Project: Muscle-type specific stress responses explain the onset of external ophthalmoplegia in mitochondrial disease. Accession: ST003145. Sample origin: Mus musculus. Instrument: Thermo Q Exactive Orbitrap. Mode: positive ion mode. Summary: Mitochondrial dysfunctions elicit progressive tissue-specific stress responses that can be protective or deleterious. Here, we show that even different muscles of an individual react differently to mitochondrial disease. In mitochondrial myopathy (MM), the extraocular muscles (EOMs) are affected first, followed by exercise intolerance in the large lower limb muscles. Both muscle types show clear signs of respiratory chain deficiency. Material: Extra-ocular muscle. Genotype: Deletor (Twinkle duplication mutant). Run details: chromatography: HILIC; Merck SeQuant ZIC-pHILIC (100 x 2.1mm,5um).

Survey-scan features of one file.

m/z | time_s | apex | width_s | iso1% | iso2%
118.065 | 497 | 2.0e5 | 15 | - | -
119.083 | 497 | 1.8e5 | 6 | - | -
141.113 | 497 | 1.7e5 | 43 | - | -
149.023 | 497 | 1.5e5 | 70 | - | -
206.095 | 497 | 1.5e5 | 14 | - | -
102.128 | 497 | 1.2e5 | 21 | - | -
138.011 | 497 | 1.2e5 | 14 | - | -
142.065 | 497 | 1.2e5 | 14 | - | -
416.185 | 498 | 5.0e5 | 13 | 21 | -
295.129 | 498 | 2.1e5 | 19 | - | -
227.114 | 498 | 1.5e5 | 16 | - | -
371.315 | 498 | 1.5e5 | 23 | - | -
202.107 | 498 | 1.2e5 | 48 | - | -
423.183 | 498 | 9.6e4 | 21 | - | -
239.139 | 499 | 1.5e6 | 78 | - | -
284.134 | 499 | 7.8e5 | 18 | - | -
158.045 | 499 | 1.5e5 | 14 | - | -
147.063 | 499 | 1.5e5 | 12 | - | -
172.072 | 499 | 1.0e5 | 9 | - | -
98.984 | 499 | 8.7e4 | 33 | - | -
153.041 | 500 | 6.6e5 | 15 | - | -
177.087 | 500 | 2.9e5 | 25 | - | -
172.037 | 500 | 1.5e5 | 14 | - | -
180.159 | 500 | 1.3e5 | 60 | - | -
238.074 | 500 | 1.1e5 | 12 | - | -
332.096 | 500 | 1.1e5 | 25 | - | -
228.123 | 500 | 8.8e4 | 15 | - | -
315.158 | 501 | 5.5e5 | 43 | - | -
127.050 | 501 | 4.1e5 | 16 | - | -
155.010 | 501 | 3.9e5 | 16 | - | -
275.160 | 501 | 3.6e5 | 12 | - | -
230.151 | 501 | 2.6e5 | 31 | - | -
286.115 | 501 | 2.2e5 | 21 | - | -
189.087 | 501 | 2.2e5 | 35 | - | -
191.111 | 501 | 1.9e5 | 78 | - | -
471.191 | 501 | 1.6e5 | 35 | - | -
631.122 | 501 | 1.4e5 | 12 | - | -
138.098 | 501 | 1.4e5 | 13 | - | -
288.253 | 501 | 1.3e5 | 33 | - | -
243.053 | 501 | 1.2e5 | 14 | - | -
70.065 | 501 | 1.0e5 | 23 | - | -
198.113 | 501 | 9.6e4 | 53 | - | -
61.040 | 503 | 1.8e6 | 41 | - | -
114.066 | 503 | 1.4e6 | 43 | - | -
206.139 | 503 | 1.4e5 | 29 | - | -
216.098 | 503 | 1.3e5 | 19 | - | -
170.118 | 503 | 1.3e5 | 18 | - | -
342.202 | 503 | 1.3e5 | 16 | - | -
156.175 | 503 | 1.1e5 | 16 | - | -
170.081 | 503 | 1.0e5 | 25 | - | -
154.107 | 503 | 9.9e4 | 9 | - | -
123.055 | 504 | 2.0e6 | 49 | - | -
268.104 | 504 | 9.1e5 | 7 | - | -
132.077 | 504 | 6.3e5 | 5 | - | -
205.119 | 504 | 2.9e5 | 19 | - | -
138.062 | 504 | 2.8e5 | 15 | - | -
212.105 | 504 | 1.8e5 | 21 | - | -
119.070 | 504 | 1.7e5 | 9 | - | -
186.222 | 504 | 1.5e5 | 25 | - | -
129.055 | 504 | 8.9e4 | 27 | - | -
292.175 | 505 | 3.1e5 | 13 | - | -
188.092 | 505 | 2.0e5 | 36 | - | -
246.095 | 505 | 1.7e5 | 18 | - | -
419.315 | 505 | 1.4e5 | 45 | - | -
262.069 | 505 | 9.6e4 | 11 | - | -
224.113 | 506 | 1.8e6 | 19 | 9 | -
198.043 | 506 | 9.7e5 | 27 | - | -
173.092 | 506 | 9.2e5 | 19 | 7 | -
192.160 | 506 | 4.0e5 | 8 | - | -
245.161 | 506 | 2.1e5 | 16 | - | -
218.211 | 506 | 1.8e5 | 7 | - | -
236.149 | 506 | 1.1e5 | 16 | - | -
212.111 | 506 | 8.8e4 | 32 | - | -
223.108 | 507 | 6.6e5 | 15 | - | -
188.038 | 508 | 1.4e6 | 13 | 7 | 5
112.050 | 508 | 8.1e5 | 5 | - | -
486.194 | 508 | 1.6e5 | 16 | - | -
513.177 | 508 | 1.4e5 | 15 | - | -
130.061 | 508 | 1.3e5 | 14 | - | -
302.117 | 508 | 9.1e4 | 18 | - | -
166.050 | 510 | 9.2e4 | 29 | - | -
229.145 | 512 | 1.1e5 | 22 | - | -
215.128 | 512 | 1.1e5 | 41 | - | -
112.050 | 513 | 1.7e6 | 6 | 7 | -
225.131 | 513 | 6.0e5 | 74 | - | -
512.174 | 513 | 5.3e5 | 14 | - | -
236.164 | 513 | 5.1e5 | 22 | 18 | -
455.180 | 513 | 5.0e5 | 19 | - | -
268.104 | 513 | 2.7e5 | 6 | - | -
199.097 | 513 | 1.1e5 | 67 | - | -
208.133 | 513 | 9.8e4 | 16 | - | -
258.120 | 514 | 2.2e5 | 13 | - | -
201.087 | 514 | 1.3e5 | 34 | - | -
282.049 | 515 | 5.2e5 | 19 | - | -
193.097 | 515 | 3.1e5 | 18 | - | -
178.107 | 515 | 3.0e5 | 15 | - | -
217.155 | 515 | 8.9e4 | 14 | - | -
112.050 | 517 | 2.0e6 | 9 | 6 | -
148.097 | 517 | 2.0e6 | 21 | 7 | -
72.081 | 517 | 1.5e6 | 5 | - | -
